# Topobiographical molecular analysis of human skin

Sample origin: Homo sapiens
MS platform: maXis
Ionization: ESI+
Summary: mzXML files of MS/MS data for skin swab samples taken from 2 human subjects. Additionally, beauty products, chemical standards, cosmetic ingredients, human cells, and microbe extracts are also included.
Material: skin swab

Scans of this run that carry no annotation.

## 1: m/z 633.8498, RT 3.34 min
631.8662 22
631.3586 61
630.8564 100
630.3283 19
623.3599 20
622.8477 56
622.3510 44
575.3222 14
569.2961 13
481.2623 17
437.2315 12
393.2009 11
379.8584 10
365.1362 12
349.1844 10
316.1936 10
227.1211 13
155.0783 10
145.0992 10
133.0853 17
101.0666 9
95.0876 9

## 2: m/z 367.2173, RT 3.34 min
365.1921 16
365.1363 100
340.1257 7
335.1682 9
327.1437 8
325.2119 7
323.1394 8
320.1477 9
310.1806 14
309.1670 13
302.1759 8
276.0775 7
266.0972 8
251.1253 30
245.1227 8
242.0663 8
227.1825 10
175.1317 8
149.1024 8
135.1180 8
124.0467 8
121.0272 7

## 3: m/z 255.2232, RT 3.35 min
241.1391 39
238.2243 41
237.2213 54
235.1625 39
235.1046 48
231.0461 45
230.0437 100
223.1342 46
223.0748 43
218.0788 41
216.1044 59
200.0782 39
191.0648 39
170.1268 45
166.0721 45
165.0488 41
155.0372 43
124.1175 46
123.1189 62
117.9607 48
109.0991 61
100.0836 39

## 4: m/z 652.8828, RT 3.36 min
651.3325 16
650.9525 15
650.8959 29
650.3973 100
645.3867 15
644.8624 49
644.3526 27
643.8831 16
642.8740 26
642.3879 15
641.8785 49
507.2938 16
481.2618 14
437.2362 14
393.2098 21
371.2255 14
337.1033 34
305.1570 15
261.1323 17
217.1051 16
151.0943 18
133.0824 17

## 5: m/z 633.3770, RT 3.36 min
633.3683 100
631.8646 10
631.8096 8
631.3500 15
631.1735 7
630.8539 15
622.3502 17
566.9454 6
459.2903 6
366.1382 5
365.1363 9
327.1975 6
309.1755 6
307.1660 5
305.1310 6
291.1578 6
279.1283 8
277.0065 6
276.1600 5
221.1311 5
185.1154 6
133.0868 10

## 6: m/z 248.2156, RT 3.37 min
248.2120 100
246.1416 4
240.0814 5
236.0536 6
235.1077 6
231.0495 4
228.1034 5
228.0493 4
223.0689 4
208.0873 4
195.1010 5
187.1117 4
184.0485 4
180.0703 4
159.0760 4
144.0545 5
132.0778 4
124.1269 5
124.0821 6
123.1191 16
107.0877 4

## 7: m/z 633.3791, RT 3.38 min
631.8558 42
630.8649 63
572.7595 42
500.2923 42
439.2549 44
367.1413 100
366.1397 86
365.1847 42
365.1396 93
360.1999 63
352.1168 42
330.0665 42
306.0486 40
298.1630 44
284.1498 40
260.1761 44
221.1341 47
212.1189 47
177.1104 40
133.0852 96
131.0698 49
96.0516 42

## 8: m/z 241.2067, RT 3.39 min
241.2033 100
239.1724 4
239.0795 4
227.0416 3
225.1105 4
223.0956 3
218.0975 2
215.1235 3
195.0816 2
183.1460 3
181.1283 3
178.9994 3
178.1306 3
177.9837 3
175.0054 3
167.0651 3
165.1306 3
163.0753 3
143.1046 3
143.0374 3
137.1383 2
123.1150 4

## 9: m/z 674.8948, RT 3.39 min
672.9067 100
672.4070 74
667.3755 22
666.8726 18
666.3659 15
664.8992 13
664.4065 14
663.8952 36
655.3746 11
481.2580 25
437.2251 16
394.2094 11
365.1375 15
350.1821 10
349.1852 11
335.1766 12
239.1443 12
217.1038 15
199.0966 12
177.1129 14
155.0654 12
133.0875 15

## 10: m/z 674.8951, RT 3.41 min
672.9092 100
672.4037 69
671.3183 16
667.3731 39
666.9777 16
666.3726 55
664.9223 21
664.3905 51
663.9034 39
547.2697 19
526.2888 15
481.2605 22
455.2060 16
393.2031 20
365.1340 34
337.1063 19
305.1569 27
293.1717 15
221.1369 19
195.1287 16
133.0643 23
124.0510 15

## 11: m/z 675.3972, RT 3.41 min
672.9038 100
672.4059 73
666.8809 61
666.3715 60
664.8927 48
664.3859 45
663.8956 67
652.3431 45
640.4242 40
443.1677 34
438.2427 35
437.2386 63
393.2126 41
365.1945 35
365.1341 73
337.1053 50
323.1499 44
312.6961 37
305.1578 67
181.0534 52
178.1093 55
133.0843 89

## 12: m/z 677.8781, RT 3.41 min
675.8909 19
675.8790 41
675.8323 16
675.3919 100
675.1522 21
674.8867 53
674.3599 25
666.8630 35
448.2549 15
419.2127 20
365.1851 18
365.1365 50
351.2237 17
349.1801 16
337.0996 15
335.1916 30
277.1223 15
217.1003 21
182.7803 15
182.0955 17
133.0876 24
105.0342 18

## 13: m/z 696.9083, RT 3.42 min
696.9014 100
694.9282 34
694.4195 41
693.7721 4
688.8912 17
688.3898 8
686.9219 6
686.4152 16
686.3403 4
685.9074 14
674.3543 4
594.6619 4
437.2397 5
375.2072 6
351.2203 4
349.1811 4
331.1708 4
202.1194 4
186.0797 4
177.1108 4
133.0853 11
95.0507 3

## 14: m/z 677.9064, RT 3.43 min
676.3297 32
675.3891 87
675.1522 36
674.8939 60
651.3838 33
556.1191 43
513.2130 39
366.1369 49
365.1323 85
357.2276 31
349.1943 44
343.1030 60
338.1018 45
335.1799 64
332.1553 51
287.1493 38
275.1797 32
221.1340 43
185.1168 38
182.0565 49
181.0494 100
133.0870 41

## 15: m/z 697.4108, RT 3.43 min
695.4271 35
694.9183 62
694.4206 100
688.8916 19
688.3857 11
686.9076 18
686.4167 29
685.9093 12
677.8956 11
450.2440 15
437.2325 16
393.2248 17
393.1983 12
349.1815 13
337.1026 12
333.6593 12
261.1359 12
181.0480 11
177.1211 11
165.0846 10
137.0608 17
133.0844 13

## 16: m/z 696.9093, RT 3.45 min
696.9017 100
695.2214 46
694.9334 50
694.4171 29
688.9293 26
688.8741 22
688.3903 24
686.9178 23
685.9128 33
481.2645 21
437.2447 22
431.1546 19
393.2074 20
373.1766 26
351.2108 28
337.1022 34
277.0959 19
181.0882 29
159.1161 29
157.1037 20
133.0874 26
129.0703 31

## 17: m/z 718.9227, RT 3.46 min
716.9391 45
716.4399 100
711.9249 16
710.8978 24
710.3954 39
709.4142 21
708.9467 16
708.4326 19
707.9137 24
630.2616 17
569.3231 24
565.2805 17
482.2680 17
481.2678 23
393.2116 20
373.1726 15
239.1481 27
183.1138 20
182.1278 15
181.0491 21
133.0827 17
123.0787 19

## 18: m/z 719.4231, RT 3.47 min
719.4163 100
717.4435 32
716.9431 64
716.6806 25
716.4900 23
716.4282 77
711.4263 22
710.8892 41
710.3952 50
708.4314 39
707.9328 25
595.3605 22
526.2822 21
481.2550 35
437.2371 23
353.1996 20
343.1015 27
279.1592 25
261.1744 21
181.0463 63
177.1105 27
133.0862 45

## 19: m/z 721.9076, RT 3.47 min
719.9118 76
719.5043 14
719.4125 99
718.9122 100
718.3811 27
710.4127 24
709.4709 15
641.2600 15
636.9827 16
526.2895 18
525.2866 21
483.2701 13
454.7271 13
375.1997 13
361.0331 13
349.1906 23
289.1721 16
274.1320 14
221.1439 14
183.0708 15
133.0849 20
129.1038 15

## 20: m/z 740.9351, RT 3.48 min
740.9276 100
739.2184 27
738.9460 45
738.5446 11
738.4487 100
738.3214 14
732.4252 14
730.9158 23
729.9249 22
695.2270 16
481.2633 16
437.2300 12
393.1868 12
353.2146 14
295.1736 11
265.1317 10
261.1277 14
199.0973 15
193.1206 15
188.1712 10
133.0855 20
132.0824 10

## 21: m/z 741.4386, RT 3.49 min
741.4277 58
739.4492 26
739.2266 50
738.9441 60
738.4455 100
733.4253 18
732.9032 14
732.4164 22
730.4398 21
729.9354 23
673.0146 16
569.3118 20
525.2838 18
481.2576 18
395.1525 14
349.1824 17
217.1316 16
193.1223 18
188.1003 23
177.1142 18
133.0851 33
89.0619 13

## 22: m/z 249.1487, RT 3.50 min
249.1467 100
247.1284 11
234.1667 7
233.1699 6
231.1010 7
210.0681 8
202.0376 6
199.0840 6
193.1241 6
182.0554 7
181.0883 8
178.0246 7
172.0539 7
169.0757 6
165.1281 7
161.0935 7
151.1457 6
151.0724 6
150.0673 8
149.9601 7
140.0289 8
101.0617 7

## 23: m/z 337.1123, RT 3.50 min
335.1833 100
320.1514 29
287.1169 32
285.1125 32
244.1371 31
229.0774 28
226.1200 31
223.1313 28
222.0635 29
193.0432 28
159.1162 31
129.0890 31
105.0669 29

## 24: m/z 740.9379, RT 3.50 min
740.9286 93
739.2167 67
738.9424 59
738.4476 100
732.4219 37
729.9344 34
549.3325 31
545.2999 34
530.3430 28
481.2617 34
440.2264 28
385.1115 29
337.1094 41
289.1545 28
287.1551 29
229.1346 28
199.0925 29
193.0432 30
191.1062 28
133.0858 60
131.0858 28
107.0509 30

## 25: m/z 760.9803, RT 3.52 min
754.4299 36
706.5932 34
613.3384 55
569.3226 42
525.3026 47
405.2428 37
401.1577 39
397.2381 36
361.2221 41
347.1689 34
343.1012 49
332.1831 39
309.6697 33
243.1233 55
210.1286 38
199.0612 36
182.0543 61
181.0524 96
177.0894 51
167.0687 33
136.0811 37
133.0872 100

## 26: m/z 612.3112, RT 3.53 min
609.3131 18
433.2297 27
429.1508 13
379.2043 11
350.1164 11
349.1840 18
341.8733 11
325.1805 11
309.1716 14
308.1724 14
307.1665 53
295.0974 11
284.1740 25
283.1702 100
259.0820 12
207.1363 12
189.1322 14
150.0770 13
139.0355 10
133.0535 14
132.0915 10
107.0481 35

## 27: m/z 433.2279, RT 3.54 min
399.2012 11
382.2103 9
379.1946 10
363.1859 8
361.1786 11
350.1795 11
349.1821 18
319.1705 13
309.1733 8
308.1726 27
307.1693 100
239.0911 16
213.1228 8
188.1167 10
187.1105 22
173.0988 7
159.0809 8
147.0851 10
144.0546 11
131.0481 12
108.0546 11
107.0491 34

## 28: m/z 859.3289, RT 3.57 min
773.5505 11
459.1764 10
444.1799 12
444.1308 11
442.1537 31
441.1514 100
440.2594 12
325.0790 10
236.1043 10
231.2761 12
230.0683 10
207.0703 19
185.1262 10
167.0728 10
163.1082 10
159.0835 12
147.0792 14
133.1021 10
125.0628 10
107.0858 17
107.0508 15
99.0480 11

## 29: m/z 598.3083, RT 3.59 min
596.3553 13
591.0699 15
565.6159 12
512.6545 14
397.1982 16
337.1132 12
322.1214 13
302.1758 16
250.1126 12
249.0761 13
209.0775 14
196.0936 12
185.0721 13
184.0743 100
183.1003 12
171.1214 12
166.0670 14
151.0772 19
133.0735 15
124.9992 23
123.0853 14
117.0684 15

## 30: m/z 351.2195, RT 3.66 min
351.2147 100
349.2016 25
349.1490 7
349.1090 5
333.8629 9
328.2163 8
315.2055 7
293.1686 12
290.2111 9
265.1136 6
258.1310 8
183.1031 10
170.1062 11
135.0441 8
119.0907 8
107.0489 10

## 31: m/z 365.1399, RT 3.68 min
365.1351 100
363.2293 6
363.1992 9
327.0899 6
307.2081 6
267.1459 7
233.1973 6
219.1460 6
207.1030 6
203.1186 6
201.0985 6
196.1071 7
195.0997 36
191.0937 6
175.1344 5
169.0757 6
167.0704 10
166.0953 7
163.0754 6
128.0668 6
127.0720 5
111.0495 7

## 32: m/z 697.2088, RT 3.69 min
695.2265 23
620.6160 8
392.1122 9
391.1054 27
390.1259 33
389.1227 100
374.0966 15
359.0742 9
357.0945 11
356.0878 28
351.2197 11
343.0455 12
333.0622 10
332.0847 28
331.0858 41
328.0960 12
313.0704 12
311.0778 9
310.0802 11
250.0405 9
229.1400 8
208.1018 8

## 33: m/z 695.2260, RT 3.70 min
695.2215 40
508.1364 9
473.4906 9
391.1750 9
391.1335 8
391.1062 16
390.1300 22
389.1236 100
374.0945 9
373.0856 8
357.0981 12
356.0836 23
349.1685 9
341.2047 8
331.0813 33
328.0979 11
313.0706 15
299.0757 9
221.1490 10
153.0903 8
131.0909 8
127.0398 11

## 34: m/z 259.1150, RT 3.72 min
254.0533 8
247.0592 7
246.0619 30
238.0251 6
237.1394 6
237.0582 65
225.1494 7
219.0446 12
217.9204 7
208.0644 6
205.0271 7
201.0790 12
200.8581 7
200.0736 100
183.1165 7
165.0030 7
156.0158 11
155.0157 71
123.0809 7
113.0614 6
104.9309 13
91.0520 9

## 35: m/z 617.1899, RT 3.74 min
428.1177 4
427.1215 6
420.1144 6
419.1138 31
418.1158 100
401.1202 4
329.0894 6
328.0870 16
319.1277 4
319.0818 18
274.0426 5
247.0656 5
246.0634 46
239.0569 11
238.0572 12
237.0587 100
232.0450 7
228.0538 23
223.0453 4
220.0457 4
219.0487 19
200.0713 3

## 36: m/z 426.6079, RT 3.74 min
416.7662 47
368.7541 40
347.0822 70
337.0642 42
336.0769 100
328.0939 43
326.0601 40
313.2240 47
297.0327 58
254.0491 42
253.9921 52
245.0431 73
237.0782 42
225.1104 97
225.0556 85
224.0947 40
224.0536 92
222.0545 57
200.0730 80
157.0565 42
155.0169 82
105.0669 73

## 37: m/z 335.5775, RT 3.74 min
332.0201 65
329.0598 59
318.0206 73
316.0948 76
308.0520 76
298.9189 59
290.1829 84
274.0410 81
248.2016 81
248.0638 62
238.0182 73
223.0304 65
200.0757 81
175.1055 68
163.0069 70
155.0200 70
149.0534 57
140.0219 68
136.1183 65
120.0810 57
111.0474 62
91.0566 100

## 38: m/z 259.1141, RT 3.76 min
257.0342 7
256.0284 7
247.0570 5
246.0641 20
244.0656 6
239.0506 5
238.0202 6
237.0569 55
232.0439 5
229.0533 9
228.0515 7
224.0467 5
223.0377 9
210.0249 5
201.0757 19
200.0738 100
194.9786 10
156.0204 11
155.0163 73
121.0097 5
104.9304 8
91.0544 9

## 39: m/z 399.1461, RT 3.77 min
397.2419 2
383.2292 3
363.1846 3
298.6816 2
236.9587 2
223.1372 2
222.0545 2
203.0695 4
202.0696 6
201.0768 18
200.0745 100
196.1160 2
195.1158 2
193.0087 2
156.0197 4
155.0158 41
120.0929 2
119.0574 2
110.0710 2
91.0713 2
91.0540 13
90.8797 2

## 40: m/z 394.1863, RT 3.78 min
337.7392 4
285.2904 4
267.1328 4
245.1476 5
239.1304 4
227.1405 4
222.0476 4
213.1282 7
212.0813 4
201.0771 4
200.0745 22
196.1176 7
195.1144 100
192.0720 4
155.0148 5
151.0536 5
149.0218 5
139.0517 6
137.0366 4
125.0356 7
122.0442 5
121.1020 5

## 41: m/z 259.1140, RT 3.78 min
257.2419 14
256.0651 7
251.0820 9
247.0664 8
246.0651 21
246.0128 7
237.0578 44
233.0587 10
223.0433 8
219.0547 8
200.0724 100
192.0307 10
173.1587 7
164.0161 7
156.0168 13
155.0157 43
147.9751 7
139.0213 7
103.0792 8
97.9903 7
95.0876 8
91.0547 20

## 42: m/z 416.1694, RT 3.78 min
405.0385 6
361.1577 6
331.2233 6
328.1020 6
317.1311 5
310.1560 5
292.0495 7
289.1855 5
246.0605 5
240.0624 11
237.0566 8
233.0635 6
231.0525 6
222.0540 6
217.0948 29
213.1134 5
202.0686 9
201.0762 9
200.0737 100
191.0687 13
155.0172 7
91.0534 6

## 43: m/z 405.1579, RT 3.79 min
403.2396 78
403.1869 46
395.1051 43
387.2023 59
368.1739 44
337.6699 44
307.1508 69
291.1873 41
270.0948 56
245.1349 61
227.1275 69
223.0719 46
217.1098 100
215.1499 43
199.1485 39
197.1615 43
185.1155 44
175.0844 43
166.0876 44
143.0755 44
125.0975 44
109.1012 61

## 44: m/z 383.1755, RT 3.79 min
365.1596 35
363.6937 7
351.1774 7
336.0351 8
323.0924 7
292.0734 11
286.1575 7
279.0899 11
261.0760 11
257.8499 7
223.1315 7
219.0989 7
198.1522 7
195.1094 8
194.0168 10
193.0126 100
185.1159 11
165.0149 11
152.0661 7
131.0470 8
109.0306 7
93.0686 12

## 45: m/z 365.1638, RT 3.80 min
363.3298 34
363.2094 48
363.1811 30
345.2636 37
345.1381 27
302.0343 27
291.2110 32
289.0674 32
279.0865 47
275.2260 32
267.0776 29
265.1434 27
265.1187 27
243.1037 42
225.1166 29
193.0133 100
183.1112 33
166.0312 32
165.0220 34
160.0429 33
141.0707 33
113.0973 26

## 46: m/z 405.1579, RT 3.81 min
405.1528 100
403.2684 7
403.2161 11
388.2079 8
387.1975 20
385.2427 8
367.1669 7
330.1785 6
321.0661 7
303.0336 6
295.1598 7
276.7253 7
253.1497 7
245.1356 12
243.1220 12
232.1236 6
231.1234 11
213.1152 18
205.1194 6
145.0273 7
109.0991 6
107.0467 6

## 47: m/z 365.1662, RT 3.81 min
363.2188 60
363.1918 100
358.2430 46
349.2202 44
347.2242 40
343.2310 48
307.1522 42
292.1515 40
277.1422 44
244.1059 52
206.0931 38
195.1038 40
193.0117 72
189.1761 40
169.1141 42
165.0182 68
163.0779 48
149.0582 46
144.0545 40
132.1006 50
127.0831 42
105.0689 50

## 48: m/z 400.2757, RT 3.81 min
388.2507 32
379.6685 29
362.2845 30
356.2288 35
346.2876 33
342.1894 28
305.1727 28
297.0894 37
284.1833 32
280.0958 28
221.1498 100
219.7850 29
217.0759 28
203.1439 34
193.0165 63
165.0182 28
163.0372 30
141.9552 28
137.0965 28
123.9979 28
123.0809 33
105.0913 52

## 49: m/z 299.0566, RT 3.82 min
299.0534 83
297.0565 100
257.2466 21
257.0030 19
255.0122 19
244.0314 8
221.1311 8
220.1507 9
202.9834 10
200.9856 12
199.0082 10
197.9746 10
186.1367 8
184.0539 8
177.1581 10
168.0560 9
160.9740 14
158.9794 7
143.0659 8
126.0453 8
124.0112 7
95.0876 7

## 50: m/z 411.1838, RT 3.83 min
409.2509 1
375.2150 1
374.2232 3
359.1180 2
314.1499 1
314.1077 3
305.0547 2
235.0943 2
233.0879 1
232.0845 2
223.0787 7
219.0903 2
218.0862 13
217.0838 100
213.1451 3
201.0317 3
196.1137 1
195.1014 3
179.0046 2
177.0973 2
117.0051 2
105.0326 3

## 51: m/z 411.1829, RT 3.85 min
409.2751 3
409.2194 3
393.2619 3
377.2282 3
305.0600 2
300.0302 2
287.0486 3
275.1469 2
269.0320 2
235.0875 2
232.0904 2
223.0834 6
218.0861 10
217.0841 100
214.0752 3
211.1010 3
200.0666 2
195.0976 4
183.0994 2
171.0969 3
127.0541 2
105.0351 4

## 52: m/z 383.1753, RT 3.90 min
372.1444 10
365.1587 15
347.2244 14
333.1150 9
323.0990 11
283.1454 9
279.0836 10
262.0794 12
261.0730 16
249.1484 10
212.0466 10
209.1154 11
206.1161 8
200.0755 11
194.0154 18
193.0127 100
183.1022 9
175.0032 14
165.0167 13
137.0210 19
127.0742 9
105.0897 30

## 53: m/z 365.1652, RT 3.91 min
363.1927 70
361.2372 36
357.2203 36
350.1945 43
345.2268 39
341.0798 39
340.1368 36
319.1277 37
317.1773 39
305.2090 36
253.1625 43
243.1068 59
237.0231 36
225.9616 36
209.1269 50
203.0732 39
194.0224 36
193.0152 100
175.0739 41
167.0719 46
165.0209 41
163.0779 34

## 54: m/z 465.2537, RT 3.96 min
465.2475 10
463.2689 9
451.1729 8
358.1491 8
312.0604 8
263.2349 8
262.1121 20
261.1088 51
251.1326 10
245.1556 8
232.0934 7
230.1680 7
228.1299 16
227.1257 100
221.0810 9
217.1053 8
201.0808 7
190.1044 8
169.0421 8
163.0805 9
148.9879 8
121.0404 13

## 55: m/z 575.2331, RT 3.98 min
560.8792 9
559.3358 14
484.6786 11
461.2684 9
360.1461 8
338.1064 14
337.2003 15
337.1041 100
335.1661 9
335.1334 8
322.0753 8
314.0338 8
299.1183 9
262.1115 13
261.1077 45
247.1285 9
198.1287 10
188.1222 11
182.0581 10
160.9901 12
117.0900 8
91.0524 13

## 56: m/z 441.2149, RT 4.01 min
441.2094 100
426.3114 8
425.3064 7
399.1501 8
381.1071 8
366.3106 8
335.0917 8
267.1620 7
261.1088 7
258.1021 7
245.1476 7
239.1609 7
233.1696 7
217.0583 8
214.1187 7
212.0957 6
175.1395 10
169.0937 9
155.0966 10
133.0277 7
121.0688 8
106.0883 7

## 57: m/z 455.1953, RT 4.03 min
455.1896 100
453.2081 13
434.2590 7
381.1070 7
372.2515 8
352.1353 8
338.6800 9
331.1979 7
305.6695 8
304.2079 8
301.1157 7
290.1634 7
261.1096 8
243.1283 7
222.1196 7
210.0839 8
201.1342 7
199.0502 8
157.0214 7
137.0592 7
133.0910 7
111.0787 9

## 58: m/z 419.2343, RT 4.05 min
403.2290 18
402.2231 34
401.2181 100
384.2072 19
383.2068 33
299.1560 8
298.1402 27
255.1075 8
246.1404 10
245.1388 40
232.1283 11
231.1225 39
228.1299 15
227.1276 93
214.1176 18
213.1119 62
212.0668 8
189.1041 9
175.0934 9
157.0855 9
145.1088 8
101.0586 8

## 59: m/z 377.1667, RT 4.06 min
361.2447 10
354.6845 6
316.9081 8
295.0833 17
277.0740 8
261.1230 7
260.1007 12
258.1002 100
258.0639 9
253.0233 6
233.1607 7
227.0747 6
205.1296 7
191.0594 12
179.0002 7
173.0489 10
164.9927 7
160.9943 11
157.0489 7
145.1016 8
125.0966 7
74.9438 7

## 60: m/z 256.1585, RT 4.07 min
245.1228 1
240.1302 1
239.1265 7
219.2283 1
200.0728 1
197.0790 1
165.0838 3
164.1129 1
164.0780 14
163.0749 100
157.0539 1
155.0719 1
155.0150 1
153.0927 1
143.1078 1
128.0712 1
124.0489 1
123.0438 5
117.0904 11
106.0359 1
105.0339 17
101.0966 1

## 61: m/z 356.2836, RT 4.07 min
356.2817 100
327.1257 5
315.0880 5
296.0692 6
287.1202 6
283.2122 10
281.0949 5
279.1915 5
258.0990 11
257.9840 5
248.2422 6
243.1254 6
221.0976 7
215.1294 5
211.0547 5
198.1482 6
177.1238 5
163.0728 5
149.0655 6
123.1140 5
105.0710 5
96.0438 7

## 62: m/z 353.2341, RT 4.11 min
353.2296 100
351.2155 13
351.1675 4
337.1768 3
335.2213 3
334.2372 4
333.2637 3
317.1701 3
317.1454 3
314.0584 3
282.0992 3
273.1914 3
223.1016 3
209.1182 4
207.0333 3
199.1037 4
181.1177 4
181.0695 3
177.0947 3
149.1311 3
149.1044 3
127.0765 4

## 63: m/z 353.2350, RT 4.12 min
351.2183 100
351.1792 19
333.1889 24
317.1331 25
311.1162 21
308.1286 22
306.2539 20
294.2247 25
293.2059 22
244.1028 21
241.1732 23
227.1376 22
211.0948 24
195.0982 22
188.0757 32
183.0923 23
167.1089 20
161.1288 23
134.9701 21
123.0787 22
123.0390 21
121.0994 26
